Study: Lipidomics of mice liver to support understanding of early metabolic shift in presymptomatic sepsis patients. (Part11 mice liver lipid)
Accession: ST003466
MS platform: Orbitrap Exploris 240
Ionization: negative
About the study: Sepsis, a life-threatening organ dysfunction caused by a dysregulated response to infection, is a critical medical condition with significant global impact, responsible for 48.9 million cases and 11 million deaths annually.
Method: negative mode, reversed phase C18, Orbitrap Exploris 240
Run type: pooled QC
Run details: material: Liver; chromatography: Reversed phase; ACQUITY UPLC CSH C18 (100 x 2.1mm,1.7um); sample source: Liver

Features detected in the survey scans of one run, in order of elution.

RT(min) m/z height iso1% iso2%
5.16 822.529 4.0e5 48 -
5.16 299.002 3.1e5 - -
5.17 881.518 5.6e5 59 23
5.17 579.161 4.7e5 44 29
5.17 801.140 3.4e5 - -
5.17 346.018 2.0e5 - -
5.17 998.093 1.7e5 - -
5.18 977.171 4.6e5 90 76
5.19 769.502 7.3e5 45 -
5.20 210.950 8.5e5 - -
5.22 838.012 3.1e5 - -
5.22 840.008 2.7e5 - -
5.23 755.115 8.7e5 69 46
5.23 829.115 6.9e5 70 -
5.23 829.979 1.7e5 - -
5.27 891.008 6.6e5 63 87
5.27 904.115 5.6e5 - -
5.27 876.036 4.4e5 - -
5.27 901.038 3.2e5 - -
5.27 930.012 2.5e5 - -
5.27 434.872 2.2e5 - -
5.28 802.121 1.1e6 - -
5.28 744.206 1.1e6 - -
5.28 833.035 1.0e6 - -
5.28 864.104 1.0e6 49 -
5.28 201.071 8.1e5 - -
5.28 297.047 6.0e5 - -
5.28 828.153 5.3e5 49 53
5.28 902.113 4.4e5 86 -
5.28 841.030 4.2e5 - -
5.28 227.494 3.4e5 - -
5.28 866.007 3.3e5 - -
5.28 927.094 2.7e5 - -
5.28 593.122 1.9e5 - -
5.29 831.112 1.5e6 - -
5.29 653.087 1.2e6 67 53
5.29 815.141 1.1e6 57 53
5.29 835.032 1.0e6 55 25
5.29 803.122 9.9e5 79 53
5.29 203.074 7.3e5 - -
5.29 310.931 3.7e5 - -
5.29 892.531 3.3e5 - -
5.29 576.860 2.1e5 - -
5.29 294.885 1.9e5 - -
5.30 203.087 1.7e6 - -
5.30 811.128 1.5e6 73 50
5.30 843.026 3.9e5 60 80
5.30 928.013 3.6e5 - -
5.30 249.978 2.0e5 - -
5.31 833.111 1.2e6 - -
5.31 834.036 7.0e5 - -
5.31 909.090 5.4e5 - -
5.31 911.090 4.2e5 - -
5.32 842.028 3.1e5 - -
5.32 632.492 1.9e5 - -
5.34 771.517 8.2e5 45 -
5.34 916.531 3.4e5 51 -
5.35 820.066 1.7e5 - -
5.36 898.559 1.0e6 65 21
5.36 799.140 6.5e5 63 -
5.37 828.479 2.0e5 81 -
5.39 729.178 9.1e5 64 50
5.39 846.151 2.0e5 - -
5.39 872.051 1.8e5 74 -
5.39 655.067 1.6e5 59 46
5.40 827.227 4.3e5 - -
5.40 874.051 2.0e5 41 -
5.40 224.028 1.8e5 - -
5.40 829.229 1.8e5 47 -
5.40 721.146 1.6e5 44 -
5.41 1007.148 1.6e6 91 -
5.41 956.151 1.5e6 82 69
5.41 832.099 1.4e6 - -
5.41 785.180 1.0e6 63 55
5.41 834.097 1.0e6 55 28
5.41 876.155 8.4e5 71 38
5.41 814.041 8.1e5 51 66
5.41 812.041 5.2e5 64 -
5.41 939.161 4.7e5 - -
5.41 1020.018 4.6e5 64 52
5.41 940.161 4.6e5 75 56
5.41 842.128 4.3e5 71 65
5.41 1028.049 4.2e5 99 107
5.41 760.492 4.2e5 67 27
5.41 1018.020 3.5e5 88 -
5.41 1440.301 3.4e5 82 49
5.41 1419.378 3.1e5 110 107
5.41 857.182 2.4e5 - -
5.41 983.055 2.1e5 77 93
5.41 461.116 2.0e5 - -
5.41 1038.077 2.0e5 46 54
5.41 1438.298 1.9e5 125 -
5.42 223.028 1.3e6 - -
5.42 297.047 9.6e5 22 15
5.42 863.157 4.4e5 74 65
5.42 741.213 3.7e5 76 -
5.42 952.139 3.6e5 - -
5.42 849.113 3.6e5 84 60
5.42 371.065 3.5e5 28 18
5.42 793.169 3.3e5 76 98
5.42 981.125 2.1e5 91 100
5.42 829.186 1.7e5 - -
5.42 847.154 1.7e5 - -
5.43 828.229 2.9e5 - -
5.43 881.163 1.7e5 60 -
5.44 882.055 3.1e5 56 -
5.45 885.053 2.1e5 - -
5.45 832.512 2.0e5 - -
5.50 895.084 3.2e5 - -
5.50 311.169 2.4e5 - -
5.52 888.061 1.3e6 70 57
5.52 882.025 1.1e6 38 -
5.52 893.088 3.0e5 - -
5.52 902.113 2.7e5 - -
5.52 1069.104 2.3e5 83 66
5.52 1056.466 2.1e5 - -
5.52 955.485 1.9e5 - -
5.52 797.164 1.8e5 - -
5.52 1123.448 1.6e5 - -
5.53 925.505 8.6e5 51 15
5.53 835.033 5.2e5 65 42
5.53 955.122 5.1e5 49 -
5.53 909.089 4.8e5 76 67
5.53 987.476 4.2e5 52 -
5.53 802.121 3.9e5 - -
5.53 798.528 3.4e5 62 -
5.53 653.087 3.3e5 45 38
5.53 1487.285 3.2e5 134 -
5.53 904.114 2.6e5 79 44
5.54 789.144 1.7e6 77 64
5.54 815.139 7.0e5 64 60
5.54 811.128 5.1e5 67 56
5.54 671.099 4.6e5 60 43
5.54 993.492 3.5e5 42 -
5.54 928.014 3.1e5 92 86
5.54 903.115 2.7e5 - -
5.54 915.476 2.2e5 - -
5.55 831.112 7.7e5 - -
5.55 1055.463 3.6e5 - -
5.55 201.071 2.0e5 - -
5.55 938.043 1.7e5 89 67
5.55 843.026 1.6e5 55 89
5.56 868.003 1.7e6 81 -
5.56 833.035 5.2e5 74 -
5.56 891.060 4.3e5 - -
5.56 894.085 3.9e5 - -
5.56 891.009 2.4e5 54 87
5.56 901.039 2.3e5 71 71
5.56 876.038 2.2e5 71 -
5.56 927.094 2.2e5 56 -
5.56 872.084 1.6e5 80 59
5.61 736.492 9.5e5 51 16
5.61 219.845 3.2e5 - -
5.62 341.049 4.0e5 - -
5.62 885.195 2.6e5 79 60
5.62 1024.179 1.6e5 70 -
5.64 1028.049 1.0e6 92 106
5.64 1020.019 4.4e5 67 81
5.64 1018.020 4.0e5 89 -
5.64 755.134 2.1e5 68 48
5.64 882.056 2.0e5 75 -
5.65 1038.078 6.2e5 80 70
5.65 985.049 3.5e5 72 45
5.65 221.842 2.6e5 - -
5.65 965.157 2.5e5 - -
5.66 956.153 1.6e6 76 73
5.66 929.132 1.5e6 87 -
5.66 932.130 1.0e6 - -
5.66 493.242 6.6e5 - -
5.66 1055.130 5.7e5 79 62
5.66 984.050 3.2e5 - -
5.66 966.158 2.8e5 74 -
5.66 1027.135 2.1e5 61 79
5.66 1059.113 2.0e5 80 62
5.67 210.950 1.3e6 - -
5.67 256.955 1.0e6 - -
5.67 849.111 7.3e5 79 66
5.67 942.547 7.3e5 49 -
5.67 807.098 5.0e5 34 14
5.67 1004.519 3.4e5 68 21
5.67 983.050 3.0e5 - -
5.67 346.018 2.9e5 19 -
5.67 1072.505 2.6e5 59 -
5.67 864.531 2.4e5 66 42
5.67 1010.535 2.2e5 41 -
5.68 299.002 4.8e5 12 -
5.68 821.113 3.4e5 - -
5.68 797.164 2.3e5 47 -
5.68 845.148 1.8e5 68 64
5.69 221.025 5.5e5 - -
5.69 1013.490 2.9e5 59 -
5.69 804.479 1.9e5 41 -
5.69 731.066 1.7e5 - -
5.69 829.482 1.7e5 - -
5.70 953.131 6.5e5 - -
5.70 951.521 4.3e5 59 17
5.70 1081.476 1.7e5 - -
5.70 944.553 1.6e5 - -
5.71 782.497 1.3e6 59 20
5.71 494.244 2.0e5 - -
5.71 901.505 2.0e5 68 -
5.71 890.449 1.9e5 51 -
5.72 779.116 1.0e6 68 84
5.72 810.508 3.4e5 53 -
5.72 806.139 2.7e5 - -
5.72 807.136 2.3e5 - -
5.72 879.097 2.0e5 67 91
5.72 808.137 2.0e5 48 -
5.72 671.098 1.6e5 - -
5.73 857.131 1.8e6 72 -
5.73 860.107 1.1e6 - -
5.73 801.119 5.8e5 76 -
5.73 828.479 3.5e5 - -
5.73 843.167 2.3e5 52 78
5.73 917.098 1.6e5 62 -
5.74 817.158 1.6e6 79 70
5.74 727.108 7.0e5 66 50
5.74 655.067 6.0e5 - -
5.74 853.135 5.8e5 - -
5.74 862.104 4.6e5 - -
5.74 880.152 4.4e5 68 53
5.74 657.066 3.0e5 60 -
5.74 893.090 2.3e5 - -
5.74 653.088 1.9e5 62 -
5.75 774.529 1.2e6 50 12
5.75 747.115 1.0e6 41 24
5.75 979.130 8.6e5 90 78
5.75 855.133 5.7e5 72 -
5.75 854.136 5.4e5 - -
5.75 656.068 4.1e5 - -
5.75 951.136 4.0e5 - -
5.75 919.074 3.8e5 68 56
5.75 892.530 2.6e5 - -
5.77 840.009 7.9e5 61 50
5.77 848.040 6.6e5 60 87
5.77 838.011 6.4e5 72 -
5.77 954.050 3.8e5 63 36
5.77 952.050 3.3e5 83 -
5.77 858.070 2.6e5 - -
5.77 829.980 2.4e5 46 42
5.77 894.086 2.3e5 - -
5.77 942.021 2.1e5 92 -
5.77 868.004 1.8e5 79 109
5.77 990.029 1.8e5 58 -
5.78 944.019 2.7e5 86 61
5.78 964.077 2.0e5 48 -
5.78 207.837 1.7e5 - -
5.80 848.544 7.5e5 55 -
5.80 952.138 5.7e5 - -
5.80 755.114 1.9e5 49 47
5.81 935.125 7.5e5 61 40
5.81 985.049 5.3e5 45 40
5.81 984.051 3.8e5 - -
5.81 983.050 3.6e5 - -
5.81 1059.109 2.2e5 69 70
5.82 956.151 1.7e6 87 82
5.82 1018.020 1.2e6 83 -
5.82 849.111 9.7e5 70 66
5.82 1038.078 7.9e5 82 85
5.82 1055.130 3.7e5 80 73
5.82 965.158 3.6e5 81 69
5.82 983.126 3.2e5 59 53
5.82 821.117 2.8e5 76 86
5.82 595.101 2.1e5 47 -
5.82 1053.134 1.8e5 - -
5.82 1066.027 1.7e5 56 48
5.83 1020.018 1.5e6 71 58
5.83 808.512 2.9e5 43 -
5.83 878.146 2.6e5 39 -
5.83 1054.136 2.0e5 - -
5.83 733.549 2.0e5 48 -
5.84 576.863 1.6e5 - -
5.86 741.154 4.7e5 45 -
5.86 782.041 4.1e5 41 22
5.86 768.016 2.1e5 72 -
5.86 508.876 1.9e5 - -
5.86 783.200 1.7e5 53 51
5.86 882.055 1.7e5 83 -
5.88 778.045 8.3e5 58 98
5.88 788.073 5.4e5 62 68
5.88 770.013 2.8e5 47 51
5.88 798.102 1.8e5 55 50
5.88 893.091 1.8e5 - -
5.89 819.129 2.0e5 82 -
5.89 927.521 1.9e5 - -
5.90 859.534 1.7e6 53 14
5.91 902.113 2.0e5 - -
5.92 892.085 3.4e5 - -
5.92 894.083 2.6e5 67 -
5.93 939.161 1.3e6 87 81
5.93 836.544 6.0e5 44 -
5.93 903.115 4.1e5 83 -
5.93 827.061 2.4e5 55 -
5.94 833.110 9.4e5 - -
5.94 864.106 8.6e5 41 -
5.94 905.113 6.0e5 - -
5.94 909.089 5.5e5 - -
5.94 911.088 4.0e5 64 -
5.94 653.088 3.3e5 58 -
5.94 836.032 2.1e5 63 -
5.94 786.109 1.8e5 - -
5.94 829.155 1.8e5 - -
5.94 908.111 1.7e5 - -
5.94 792.513 1.6e5 - -
5.95 1487.286 1.2e6 131 -
5.95 802.122 7.5e5 - -
5.95 815.140 6.5e5 74 -
5.95 928.013 2.7e5 60 73
5.95 893.006 2.5e5 60 44
5.95 931.013 2.1e5 - -
5.95 927.093 2.1e5 88 -
5.96 888.061 1.1e6 71 62
5.96 671.099 7.6e5 69 43
5.96 833.034 3.5e5 80 87
5.96 891.008 2.6e5 - -
5.96 826.061 2.4e5 - -
5.96 866.007 2.0e5 70 -
5.96 905.975 1.7e5 - -
5.97 831.112 1.2e6 - -
5.97 832.113 1.0e6 - -
5.97 910.089 5.3e5 - -
5.97 834.110 5.1e5 - -
5.97 906.114 4.9e5 69 -
5.97 835.108 4.7e5 35 -
5.97 811.127 3.6e5 76 60
5.97 998.488 3.3e5 61 -
5.97 790.514 3.1e5 - -
5.97 936.518 2.8e5 56 -
5.97 828.154 2.8e5 - -
5.97 876.038 2.2e5 81 -
5.97 655.086 2.1e5 - -
5.97 852.507 2.0e5 47 -
5.97 858.503 1.8e5 - -
5.97 841.033 1.8e5 - -
5.97 938.043 1.6e5 77 -
5.97 833.162 1.6e5 73 -
5.98 868.531 1.1e6 44 11
5.98 930.501 4.7e5 58 -
5.98 1066.477 2.1e5 68 -
5.98 877.116 1.9e5 - -
5.99 874.997 1.8e5 - -
6.01 1069.095 2.7e5 93 91
6.03 864.069 1.1e6 72 99
6.03 856.040 1.0e6 57 50
6.03 854.041 8.5e5 67 -
6.03 874.100 7.1e5 70 -
6.03 878.119 3.1e5 - -
6.03 880.117 2.4e5 - -
6.03 1067.113 2.1e5 85 -
6.04 953.121 1.4e6 82 85
6.04 817.151 1.1e6 77 63
6.04 916.465 3.7e5 - -
6.05 854.494 5.1e5 50 -
6.05 1048.505 3.5e5 - -
6.05 768.188 1.9e5 - -
6.06 980.516 5.7e5 45 -
6.07 967.104 1.7e6 - -
6.07 969.103 1.3e6 62 -
6.07 918.547 1.1e6 54 -
6.08 683.172 1.5e6 58 -
6.08 567.087 6.3e5 - -
6.08 568.089 4.3e5 - -
6.09 989.208 8.0e5 - -
6.09 773.204 7.2e5 47 -
6.09 639.127 6.8e5 - -
6.09 597.119 5.4e5 - -
6.09 892.532 3.4e5 - -
6.11 921.180 6.6e5 60 -
6.11 992.190 5.4e5 - -
6.11 932.133 5.4e5 - -
6.13 945.203 1.2e6 - -
6.13 907.211 1.1e6 51 -
6.13 581.140 6.1e5 - -
6.13 656.160 5.6e5 - -
6.13 227.497 5.3e5 - -
6.13 686.171 4.4e5 - -
6.14 879.103 9.2e5 - -
6.14 201.071 8.4e5 - -
6.14 317.072 4.2e5 - -
6.14 219.807 3.9e5 - -
6.15 203.074 1.4e6 - -
6.15 902.216 1.1e6 - -
6.15 911.194 1.0e6 - -
6.15 931.133 7.7e5 - -
6.15 859.534 7.3e5 - -
6.15 219.307 6.2e5 - -
6.15 227.493 5.4e5 - -
6.15 898.151 5.2e5 - -
6.15 219.557 4.8e5 - -
6.15 1007.148 4.6e5 - -
6.16 912.195 1.0e6 92 61
6.16 961.071 7.5e5 - -
6.16 655.158 6.8e5 - -
6.16 738.497 5.1e5 - -
6.17 997.161 1.1e6 100 85
6.17 745.502 9.1e5 63 -
6.17 991.200 6.9e5 - -
6.17 226.024 5.9e5 - -
6.18 946.203 9.9e5 - -
6.18 919.183 7.1e5 - -
